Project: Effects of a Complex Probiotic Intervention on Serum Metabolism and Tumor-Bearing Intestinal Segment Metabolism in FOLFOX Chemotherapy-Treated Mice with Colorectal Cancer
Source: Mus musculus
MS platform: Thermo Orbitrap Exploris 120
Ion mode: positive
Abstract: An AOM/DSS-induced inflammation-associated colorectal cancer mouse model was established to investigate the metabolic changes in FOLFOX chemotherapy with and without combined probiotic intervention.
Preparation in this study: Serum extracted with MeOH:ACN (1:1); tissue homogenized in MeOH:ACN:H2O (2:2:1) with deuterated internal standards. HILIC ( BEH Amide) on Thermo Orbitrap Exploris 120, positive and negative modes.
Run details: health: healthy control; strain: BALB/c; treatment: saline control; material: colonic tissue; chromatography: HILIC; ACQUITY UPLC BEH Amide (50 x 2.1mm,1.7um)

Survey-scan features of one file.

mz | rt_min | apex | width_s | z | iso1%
74.096 | 0.17 | 1.5e7 | 5 | - | -
708.511 | 0.25 | 5.6e7 | 2 | 1 | 48
812.654 | 0.25 | 4.2e7 | 3 | 1 | 57
663.453 | 0.25 | 3.6e7 | 2 | 1 | 48
429.372 | 0.25 | 2.5e7 | 2 | - | -
554.175 | 0.25 | 1.4e7 | 2 | 1 | 49
430.378 | 0.25 | 1.3e7 | 2 | 1 | 21
610.183 | 0.25 | 1.1e7 | 2 | - | -
682.486 | 0.25 | 7.0e6 | 3 | - | -
795.627 | 0.25 | 6.2e6 | 3 | 1 | 66
371.101 | 0.25 | 5.2e6 | 2 | - | -
646.612 | 0.26 | 7.5e7 | 2 | 1 | 47
648.628 | 0.26 | 6.1e7 | 2 | 1 | 43
592.566 | 0.26 | 2.4e7 | 2 | - | -
369.351 | 0.26 | 2.2e7 | 2 | - | -
620.597 | 0.26 | 2.1e7 | 2 | 1 | 48
644.597 | 0.26 | 1.8e7 | 2 | - | -
628.602 | 0.26 | 1.1e7 | 2 | - | -
541.537 | 0.26 | 1.1e7 | 2 | - | -
647.459 | 0.26 | 7.9e6 | 3 | 1 | 49
383.330 | 0.26 | 7.5e6 | 2 | - | -
408.293 | 0.26 | 6.5e6 | 2 | - | -
361.273 | 0.26 | 4.3e6 | 3 | - | -
538.518 | 0.27 | 4.8e8 | 3 | - | -
520.508 | 0.27 | 1.5e8 | 3 | - | -
536.503 | 0.27 | 1.2e8 | 3 | 1 | 38
502.316 | 0.27 | 5.7e7 | 2 | 1 | 32
518.493 | 0.27 | 3.8e7 | 2 | - | -
564.534 | 0.27 | 3.5e7 | 3 | - | -
531.351 | 0.27 | 2.5e7 | 2 | - | -
485.289 | 0.27 | 2.5e7 | 3 | - | -
352.321 | 0.27 | 2.1e7 | 2 | - | -
523.245 | 0.27 | 2.0e7 | 2 | 1 | 34
354.336 | 0.27 | 1.7e7 | 4 | - | -
507.271 | 0.27 | 7.2e6 | 2 | - | -
301.216 | 0.27 | 4.7e6 | 4 | - | -
453.167 | 0.28 | 5.2e7 | 3 | 1 | 27
461.272 | 0.28 | 4.4e7 | 3 | - | -
416.214 | 0.28 | 3.2e7 | 3 | - | -
272.258 | 0.28 | 3.0e7 | 2 | - | -
433.241 | 0.28 | 2.7e7 | 2 | - | -
437.193 | 0.28 | 2.0e7 | 3 | 1 | 27
296.258 | 0.28 | 1.4e7 | 3 | - | -
298.274 | 0.28 | 8.2e6 | 3 | - | -
280.263 | 0.28 | 7.7e6 | 3 | - | -
279.216 | 0.28 | 7.2e6 | 3 | - | -
482.404 | 0.28 | 6.6e6 | 5 | - | -
296.243 | 0.28 | 6.1e6 | 3 | - | -
326.305 | 0.28 | 5.3e6 | 3 | - | -
294.242 | 0.28 | 5.0e6 | 2 | - | -
438.378 | 0.28 | 4.8e6 | 5 | - | -
340.269 | 0.28 | 4.7e6 | 3 | - | -
294.227 | 0.28 | 4.3e6 | 3 | - | -
228.195 | 0.29 | 3.4e7 | 3 | 1 | 12
326.253 | 0.29 | 7.7e6 | 2 | - | -
282.227 | 0.29 | 5.7e6 | 3 | - | -
325.216 | 0.29 | 5.1e6 | 3 | - | -
782.568 | 0.30 | 5.1e8 | 2 | - | -
760.583 | 0.30 | 3.3e8 | 2 | 1 | 46
734.568 | 0.30 | 3.1e8 | 2 | 1 | 45
758.569 | 0.30 | 1.9e8 | 2 | 1 | 47
784.581 | 0.30 | 1.6e8 | 2 | 1 | 38
274.274 | 0.30 | 1.3e8 | 3 | - | -
808.583 | 0.30 | 1.3e8 | 2 | 1 | 45
788.614 | 0.30 | 9.2e7 | 2 | 1 | 42
732.553 | 0.30 | 6.4e7 | 2 | 1 | 44
768.588 | 0.30 | 5.0e7 | 2 | 1 | 47
746.605 | 0.30 | 4.9e7 | 2 | 1 | 44
832.583 | 0.30 | 4.2e7 | 2 | 1 | 49
718.573 | 0.30 | 3.1e7 | 2 | 1 | 42
720.589 | 0.30 | 3.0e7 | 2 | - | -
706.538 | 0.30 | 2.6e7 | 2 | 1 | 40
744.589 | 0.30 | 2.6e7 | 3 | 1 | 45
818.605 | 0.30 | 2.3e7 | 4 | - | -
748.527 | 0.30 | 2.0e7 | 2 | 1 | 46
830.567 | 0.30 | 1.7e7 | 2 | 1 | 39
720.552 | 0.30 | 1.7e7 | 2 | - | -
724.527 | 0.30 | 1.6e7 | 2 | 1 | 37
750.542 | 0.30 | 1.4e7 | 2 | 1 | 42
752.558 | 0.30 | 1.3e7 | 2 | 1 | 46
742.573 | 0.30 | 9.7e6 | 3 | - | -
816.587 | 0.30 | 9.0e6 | 2 | - | -
796.582 | 0.30 | 8.1e6 | 2 | 1 | 58
776.558 | 0.30 | 8.1e6 | 2 | 1 | 56
746.567 | 0.30 | 8.0e6 | 2 | - | -
856.582 | 0.30 | 7.8e6 | 2 | - | -
797.624 | 0.30 | 7.3e6 | 2 | - | -
858.598 | 0.30 | 7.2e6 | 2 | - | -
716.559 | 0.30 | 6.1e6 | 2 | - | -
730.536 | 0.30 | 6.0e6 | 3 | - | -
778.574 | 0.30 | 4.9e6 | 2 | - | -
756.552 | 0.31 | 5.3e7 | 3 | 1 | 44
804.551 | 0.31 | 3.5e7 | 3 | - | -
772.525 | 0.31 | 3.0e7 | 2 | 1 | 43
780.551 | 0.31 | 2.6e7 | 3 | 1 | 47
798.540 | 0.31 | 2.3e7 | 2 | 1 | 47
821.528 | 0.31 | 1.0e7 | 3 | - | -
754.536 | 0.31 | 9.7e6 | 3 | - | -
768.552 | 0.31 | 9.4e6 | 3 | 1 | 61
770.509 | 0.31 | 6.6e6 | 2 | 1 | 40
797.528 | 0.31 | 6.1e6 | 2 | - | -
728.520 | 0.31 | 6.1e6 | 3 | 1 | 47
844.524 | 0.31 | 6.0e6 | 3 | - | -
702.542 | 0.31 | 4.8e6 | 3 | - | -
74.096 | 0.34 | 2.0e7 | 11 | - | -
237.123 | 0.34 | 1.0e7 | 6 | 1 | 13
237.169 | 0.34 | 4.9e6 | 6 | 1 | 10
189.123 | 0.37 | 1.4e7 | 5 | - | -
221.095 | 0.37 | 1.4e7 | 6 | 1 | 8
196.097 | 0.37 | 4.9e6 | 5 | 1 | 12
104.070 | 0.38 | 1.8e7 | 3 | 1 | 4
203.139 | 0.38 | 1.4e7 | 5 | 1 | 10
265.064 | 0.38 | 1.2e7 | 3 | 1 | 13
191.081 | 0.38 | 9.3e6 | 7 | - | -
223.154 | 0.38 | 7.5e6 | 5 | 1 | 10
267.134 | 0.38 | 6.5e6 | 3 | 1 | 11
90.055 | 0.38 | 5.4e6 | 3 | - | -
169.076 | 0.38 | 5.4e6 | 5 | 1 | 12
300.290 | 0.38 | 5.0e6 | 3 | 1 | 18
281.196 | 0.38 | 4.4e6 | 6 | - | -
265.121 | 0.38 | 4.2e6 | 3 | 1 | 14
326.305 | 0.38 | 4.1e6 | 3 | 1 | 21
253.118 | 0.39 | 4.6e7 | 3 | 1 | 14
233.149 | 0.39 | 2.3e7 | 3 | 1 | 11
173.071 | 0.39 | 9.6e6 | 4 | 1 | 11
134.081 | 0.39 | 8.2e6 | 3 | - | -
303.232 | 0.39 | 6.8e6 | 3 | 1 | 22
267.180 | 0.39 | 4.9e6 | 3 | 1 | 11
325.248 | 0.39 | 4.7e6 | 3 | - | -
175.086 | 0.39 | 4.4e6 | 3 | 1 | 12
90.055 | 0.40 | 2.0e7 | 2 | - | -
358.368 | 0.40 | 1.3e7 | 3 | 1 | 23
330.336 | 0.40 | 1.2e7 | 2 | 1 | 23
387.250 | 0.40 | 9.9e6 | 3 | - | -
219.134 | 0.40 | 8.2e6 | 3 | 1 | 9
403.224 | 0.40 | 7.6e6 | 3 | - | -
209.138 | 0.40 | 6.4e6 | 3 | - | -
409.271 | 0.41 | 1.9e7 | 2 | 1 | 22
370.277 | 0.41 | 8.7e6 | 3 | 1 | 22
344.262 | 0.41 | 7.6e6 | 3 | - | -
435.287 | 0.41 | 7.4e6 | 2 | 1 | 25
766.560 | 0.41 | 6.3e6 | 2 | 1 | 46
302.305 | 0.41 | 5.7e6 | 3 | - | -
383.219 | 0.41 | 5.2e6 | 3 | 1 | 21
332.218 | 0.41 | 4.5e6 | 3 | - | -
399.193 | 0.41 | 4.1e6 | 3 | 1 | 23
274.273 | 0.42 | 1.4e9 | 3 | 1 | 17
318.300 | 0.44 | 1.6e7 | 3 | 1 | 19
195.123 | 0.45 | 1.2e7 | 5 | 1 | 9
217.104 | 0.45 | 8.3e6 | 3 | 1 | 7
700.572 | 0.45 | 6.1e6 | 3 | 1 | 46
123.055 | 0.46 | 3.1e8 | 3 | 1 | 6
191.102 | 0.46 | 1.8e7 | 5 | 1 | 7
127.080 | 0.46 | 1.0e7 | 3 | - | -
437.302 | 0.46 | 9.6e6 | 4 | 1 | 25
175.107 | 0.46 | 7.6e6 | 3 | 1 | 9
239.149 | 0.46 | 5.9e6 | 4 | 1 | 12
120.065 | 0.47 | 1.3e7 | 3 | 1 | 4
411.287 | 0.47 | 5.0e6 | 5 | 1 | 23
161.092 | 0.48 | 3.3e7 | 4 | 1 | 6
300.202 | 0.48 | 5.7e6 | 4 | 1 | 13
283.175 | 0.48 | 5.0e6 | 4 | 1 | 12
300.289 | 0.50 | 1.2e7 | 5 | 1 | 20
344.228 | 0.50 | 1.1e7 | 5 | 1 | 14
282.279 | 0.50 | 6.4e6 | 5 | 1 | 19
398.290 | 0.50 | 5.6e6 | 8 | 1 | 23
388.254 | 0.52 | 1.2e7 | 5 | 1 | 18
716.567 | 0.53 | 1.9e7 | 4 | 1 | 45
432.280 | 0.55 | 1.0e7 | 5 | 1 | 20
187.107 | 0.55 | 1.0e7 | 3 | 1 | 8
147.076 | 0.56 | 3.8e7 | 3 | 1 | 6
298.096 | 0.56 | 2.7e7 | 3 | - | -
177.087 | 0.56 | 1.7e7 | 4 | 1 | 7
74.096 | 0.56 | 1.6e7 | 7 | - | -
244.263 | 0.56 | 1.0e7 | 3 | 1 | 14
813.683 | 0.56 | 8.9e6 | 4 | 1 | 49
111.055 | 0.56 | 7.5e6 | 7 | 1 | 5
811.667 | 0.56 | 6.7e6 | 3 | 1 | 53
90.055 | 0.56 | 4.8e6 | 3 | - | -
816.589 | 0.57 | 1.2e7 | 3 | 1 | 51
854.568 | 0.57 | 1.2e7 | 3 | 1 | 58
476.306 | 0.57 | 9.1e6 | 4 | 1 | 20
878.568 | 0.57 | 8.3e6 | 3 | 1 | 57
250.093 | 0.57 | 7.7e6 | 3 | - | -
880.582 | 0.57 | 4.2e6 | 3 | 1 | 52
834.599 | 0.58 | 7.9e7 | 3 | 1 | 53
766.573 | 0.58 | 5.9e7 | 3 | 1 | 50
794.604 | 0.58 | 3.7e7 | 3 | 1 | 49
836.613 | 0.58 | 3.7e7 | 3 | 1 | 44
774.542 | 0.58 | 3.5e7 | 4 | 1 | 52
790.573 | 0.58 | 3.5e7 | 3 | 1 | 50
776.557 | 0.58 | 3.1e7 | 4 | 1 | 47
792.589 | 0.58 | 3.1e7 | 3 | 1 | 46
818.604 | 0.58 | 2.3e7 | 3 | 1 | 53
832.583 | 0.58 | 2.2e7 | 3 | 1 | 55
830.568 | 0.58 | 9.6e6 | 3 | 1 | 55
858.599 | 0.58 | 7.6e6 | 3 | 1 | 48
780.589 | 0.58 | 7.5e6 | 4 | 1 | 43
856.582 | 0.58 | 7.1e6 | 3 | 1 | 47
822.636 | 0.58 | 6.3e6 | 3 | 1 | 48
520.332 | 0.58 | 5.8e6 | 4 | 1 | 22
844.686 | 0.58 | 4.9e6 | 3 | 1 | 53
864.646 | 0.58 | 4.9e6 | 3 | 1 | 60
772.526 | 0.58 | 4.6e6 | 5 | 1 | 55
862.631 | 0.58 | 4.4e6 | 3 | 1 | 49
860.613 | 0.58 | 4.4e6 | 3 | 1 | 54
810.598 | 0.59 | 2.2e8 | 4 | 1 | 50
808.583 | 0.59 | 5.9e7 | 4 | 1 | 47
750.541 | 0.59 | 3.4e7 | 5 | 1 | 44
752.557 | 0.59 | 2.9e7 | 5 | 1 | 46
838.630 | 0.59 | 2.8e7 | 4 | 1 | 49
90.067 | 0.59 | 1.0e7 | 4 | - | -
806.568 | 0.60 | 6.8e7 | 4 | 1 | 51
748.527 | 0.60 | 4.3e7 | 5 | 1 | 51
332.331 | 0.60 | 5.6e6 | 3 | 1 | 25
804.550 | 0.60 | 4.6e6 | 4 | 1 | 61
782.567 | 0.61 | 2.1e8 | 5 | 1 | 49
724.526 | 0.61 | 3.9e7 | 5 | 1 | 47
780.551 | 0.61 | 5.4e6 | 5 | 1 | 57
796.582 | 0.61 | 5.3e6 | 7 | 1 | 52
786.599 | 0.62 | 5.7e7 | 6 | 1 | 46
788.614 | 0.62 | 3.7e7 | 6 | 1 | 45
304.299 | 0.62 | 2.1e7 | 4 | 1 | 22
768.552 | 0.62 | 1.9e7 | 8 | 1 | 46
744.589 | 0.62 | 8.9e6 | 6 | 1 | 48
792.551 | 0.62 | 7.7e6 | 5 | 1 | 62
728.558 | 0.62 | 4.5e6 | 7 | 1 | 43
766.535 | 0.62 | 4.5e6 | 9 | 1 | 45
746.605 | 0.63 | 1.5e7 | 9 | 1 | 49
702.542 | 0.63 | 8.6e6 | 9 | 1 | 33
718.574 | 0.63 | 8.4e6 | 9 | 1 | 48
764.521 | 0.63 | 7.7e6 | 8 | 1 | 46
760.583 | 0.64 | 1.2e8 | 8 | 1 | 46
74.096 | 0.64 | 9.8e6 | 4 | - | -
756.552 | 0.64 | 6.6e6 | 9 | 1 | 44
84.510 | 0.64 | 5.4e6 | 7 | - | -
370.367 | 0.64 | 5.4e6 | 5 | 1 | 25
758.568 | 0.66 | 7.5e7 | 9 | 1 | 47
720.589 | 0.66 | 8.8e6 | 9 | 1 | 46
368.352 | 0.66 | 5.7e6 | 5 | 1 | 24
414.336 | 0.66 | 4.4e6 | 5 | 1 | 32
342.336 | 0.67 | 1.6e7 | 5 | 1 | 23
740.522 | 0.69 | 4.9e6 | 9 | 1 | 46
734.568 | 0.70 | 1.2e8 | 8 | 1 | 45
732.553 | 0.70 | 3.4e7 | 8 | 1 | 46
746.568 | 0.70 | 8.2e6 | 9 | 1 | 44
744.552 | 0.70 | 6.1e6 | 8 | 1 | 46
81.619 | 0.70 | 5.6e6 | 7 | - | -
706.538 | 0.71 | 1.9e7 | 7 | 1 | 42
720.552 | 0.71 | 1.0e7 | 7 | 1 | 43
718.537 | 0.71 | 5.0e6 | 9 | 1 | 42
111.055 | 0.73 | 5.5e6 | 26 | - | -
226.180 | 0.74 | 5.4e6 | 4 | 1 | 14
703.575 | 0.75 | 2.2e7 | 14 | - | -
207.097 | 0.75 | 5.0e6 | 5 | 1 | 8
270.315 | 0.75 | 4.2e6 | 7 | 1 | 19
74.096 | 0.76 | 1.4e7 | 7 | - | -
704.579 | 0.79 | 8.5e6 | 13 | 1 | 30
74.096 | 0.88 | 1.4e7 | 4 | - | -
230.248 | 0.90 | 2.9e7 | 4 | 1 | 16
318.300 | 0.91 | 4.7e7 | 3 | 1 | 20
353.232 | 0.91 | 3.3e7 | 5 | 1 | 22
218.113 | 0.91 | 9.2e6 | 4 | 1 | 8
200.103 | 0.92 | 5.5e6 | 4 | 1 | 10
74.096 | 1.05 | 1.3e7 | 3 | - | -
130.159 | 1.05 | 9.1e6 | 5 | 1 | 9
713.066 | 1.12 | 2.0e7 | 11 | 1 | 7
711.069 | 1.12 | 1.7e7 | 11 | 1 | 8
717.060 | 1.12 | 8.7e6 | 12 | 1 | 6
709.072 | 1.12 | 8.6e6 | 12 | 1 | 7
137.045 | 1.16 | 1.5e8 | 2 | - | -
114.066 | 1.16 | 6.0e6 | 2 | - | -
175.001 | 1.21 | 1.7e7 | 7 | 1 | 5
137.045 | 1.22 | 8.0e8 | 8 | 1 | 5
114.066 | 1.22 | 6.9e7 | 7 | 1 | 0
273.084 | 1.22 | 5.5e7 | 6 | 1 | 10
250.104 | 1.22 | 1.9e7 | 5 | 1 | 9
159.028 | 1.22 | 1.7e7 | 7 | 1 | 6
138.043 | 1.22 | 1.1e7 | 8 | 1 | 5
295.066 | 1.22 | 6.8e6 | 6 | 1 | 10
268.104 | 1.24 | 1.9e7 | 7 | 1 | 10
239.106 | 1.34 | 7.2e6 | 3 | 1 | 8
182.103 | 1.35 | 1.4e7 | 9 | 1 | 8
74.096 | 1.35 | 1.1e7 | 4 | - | -
175.001 | 1.36 | 1.4e7 | 9 | 1 | 6
159.028 | 1.36 | 1.1e7 | 9 | 1 | 6
476.373 | 1.40 | 4.2e6 | 10 | 1 | 32
454.389 | 1.44 | 8.4e6 | 10 | 1 | 31
198.062 | 1.45 | 4.6e6 | 4 | 1 | 6
448.342 | 1.48 | 3.6e7 | 11 | 1 | 29
245.186 | 1.48 | 1.3e7 | 7 | 1 | 13
452.373 | 1.48 | 5.5e6 | 10 | 1 | 31
450.358 | 1.50 | 6.7e6 | 11 | 1 | 30
166.072 | 1.50 | 5.2e6 | 5 | 1 | 6
428.373 | 1.51 | 4.0e7 | 9 | 1 | 28
426.357 | 1.52 | 5.5e7 | 9 | 1 | 28
414.357 | 1.55 | 4.2e6 | 9 | 1 | 30
424.342 | 1.56 | 2.2e7 | 8 | 1 | 28
74.096 | 1.56 | 1.7e7 | 20 | - | -
102.128 | 1.56 | 8.7e6 | 20 | 1 | 6
400.341 | 1.58 | 1.7e8 | 7 | 1 | 26
813.682 | 1.59 | 5.6e7 | 8 | 1 | 48
811.667 | 1.61 | 5.5e7 | 7 | 1 | 52
398.326 | 1.61 | 2.2e7 | 7 | 1 | 25
809.652 | 1.62 | 8.8e6 | 7 | 1 | 54
787.667 | 1.62 | 8.2e6 | 9 | 1 | 46
785.652 | 1.63 | 9.5e6 | 7 | 1 | 50
386.326 | 1.63 | 8.9e6 | 7 | 1 | 23
759.636 | 1.64 | 1.6e7 | 7 | 1 | 43
78.175 | 1.64 | 8.3e6 | 2 | - | -
165.051 | 1.64 | 5.5e6 | 23 | 1 | 13
783.637 | 1.64 | 4.6e6 | 7 | 1 | 56
757.621 | 1.66 | 1.2e7 | 7 | 1 | 48
78.287 | 1.66 | 1.0e7 | 3 | - | -
731.605 | 1.67 | 8.9e7 | 7 | 1 | 45
372.310 | 1.67 | 4.9e7 | 6 | 1 | 24
370.295 | 1.67 | 6.2e6 | 7 | 1 | 23
81.290 | 1.67 | 4.1e6 | 6 | - | -
729.590 | 1.68 | 2.7e7 | 6 | 1 | 48
741.530 | 1.68 | 1.4e7 | 6 | 1 | 45
548.407 | 1.68 | 5.3e6 | 7 | 1 | 35
717.589 | 1.69 | 9.5e6 | 6 | 1 | 41
725.556 | 1.70 | 2.0e7 | 6 | 1 | 44
534.392 | 1.70 | 4.9e6 | 6 | 1 | 33
703.573 | 1.72 | 8.6e8 | 6 | 1 | 44
701.559 | 1.72 | 5.1e7 | 6 | 1 | 44
78.175 | 1.72 | 4.0e7 | 4 | - | -
78.287 | 1.72 | 1.7e7 | 5 | - | -
520.376 | 1.72 | 1.5e7 | 5 | 1 | 33
184.073 | 1.72 | 4.6e6 | 6 | 1 | 7
508.375 | 1.73 | 3.1e7 | 6 | 1 | 29
689.558 | 1.73 | 2.0e7 | 6 | 1 | 43
528.341 | 1.73 | 4.1e6 | 5 | 1 | 34
146.117 | 1.74 | 3.6e7 | 3 | 1 | 7
568.339 | 1.74 | 1.8e7 | 6 | 1 | 35
155.174 | 1.74 | 1.5e7 | 4 | 1 | 6
74.096 | 1.74 | 1.2e7 | 9 | - | -
494.360 | 1.75 | 2.5e7 | 6 | 1 | 27
675.543 | 1.75 | 1.6e7 | 6 | 1 | 42
279.079 | 1.75 | 4.6e6 | 4 | 1 | 12
506.360 | 1.76 | 2.6e8 | 6 | 1 | 29
492.344 | 1.76 | 3.1e7 | 6 | 1 | 31
544.339 | 1.76 | 2.6e7 | 5 | 1 | 29
985.697 | 1.76 | 2.0e7 | 4 | 1 | 55
969.665 | 1.76 | 5.9e6 | 3 | 1 | 52
971.681 | 1.76 | 4.8e6 | 4 | 1 | 43
490.329 | 1.77 | 1.4e7 | 5 | 1 | 27
486.295 | 1.77 | 1.2e7 | 6 | 1 | 27
488.312 | 1.77 | 1.1e7 | 5 | 1 | 33
231.170 | 1.77 | 5.7e6 | 6 | 1 | 12
466.329 | 1.78 | 2.5e8 | 6 | 1 | 26
959.682 | 1.78 | 7.0e7 | 4 | 1 | 51
504.344 | 1.78 | 4.7e7 | 5 | 1 | 29
929.633 | 1.78 | 1.8e7 | 4 | 1 | 45
945.664 | 1.78 | 1.7e7 | 4 | 1 | 42
502.326 | 1.78 | 1.5e7 | 5 | 1 | 27
518.300 | 1.78 | 1.3e7 | 5 | 1 | 26
502.269 | 1.78 | 7.9e6 | 5 | 1 | 23
526.292 | 1.78 | 6.6e6 | 5 | 1 | 34
480.343 | 1.79 | 1.6e9 | 5 | 1 | 27
464.313 | 1.79 | 6.1e8 | 5 | 1 | 26
943.650 | 1.79 | 3.0e7 | 4 | 1 | 54
927.618 | 1.79 | 2.1e7 | 5 | 1 | 54
917.634 | 1.80 | 1.9e7 | 5 | 1 | 57
478.329 | 1.81 | 5.3e7 | 5 | 1 | 27
901.603 | 1.81 | 4.2e7 | 4 | 1 | 46
520.339 | 1.81 | 1.6e7 | 5 | 1 | 28
462.297 | 1.83 | 5.6e7 | 5 | 1 | 25
438.297 | 1.84 | 1.3e9 | 4 | 1 | 24
875.587 | 1.84 | 9.5e7 | 3 | 1 | 47
592.469 | 1.84 | 2.4e7 | 4 | 1 | 34
494.324 | 1.84 | 9.9e6 | 5 | 1 | 26
450.297 | 1.84 | 9.3e6 | 5 | 1 | 22
899.587 | 1.84 | 8.4e6 | 3 | 1 | 54
889.603 | 1.84 | 5.2e6 | 4 | 1 | 49
452.313 | 1.85 | 1.1e8 | 5 | 1 | 25
719.569 | 1.85 | 4.8e7 | 4 | 1 | 42
568.339 | 1.85 | 2.3e7 | 4 | 1 | 32
460.279 | 1.85 | 2.0e7 | 5 | 1 | 24
476.253 | 1.85 | 1.4e7 | 5 | 1 | 26
550.386 | 1.85 | 9.6e6 | 4 | 1 | 31
424.282 | 1.86 | 5.4e7 | 3 | 1 | 22
721.584 | 1.86 | 5.1e7 | 4 | 1 | 40
436.282 | 1.86 | 2.7e7 | 3 | 1 | 25
544.339 | 1.86 | 2.0e7 | 4 | 1 | 31
590.453 | 1.86 | 1.2e7 | 4 | 1 | 32
546.354 | 1.86 | 1.1e7 | 4 | 1 | 28
566.453 | 1.86 | 9.0e6 | 3 | 1 | 28
961.660 | 1.86 | 8.0e6 | 3 | 1 | 53
861.572 | 1.86 | 7.7e6 | 3 | 1 | 41
578.454 | 1.86 | 7.3e6 | 3 | 1 | 33
548.370 | 1.86 | 6.3e6 | 4 | 1 | 33
717.554 | 1.86 | 5.9e6 | 3 | 1 | 50
524.370 | 1.87 | 3.7e8 | 4 | 1 | 30
564.438 | 1.87 | 5.0e7 | 3 | 1 | 34
790.559 | 1.87 | 7.7e6 | 4 | 1 | 52
353.232 | 1.87 | 4.4e6 | 4 | 1 | 20
522.355 | 1.88 | 7.1e7 | 3 | 1 | 28
538.422 | 1.88 | 3.2e7 | 4 | 1 | 27
410.266 | 1.88 | 2.8e7 | 3 | 1 | 20
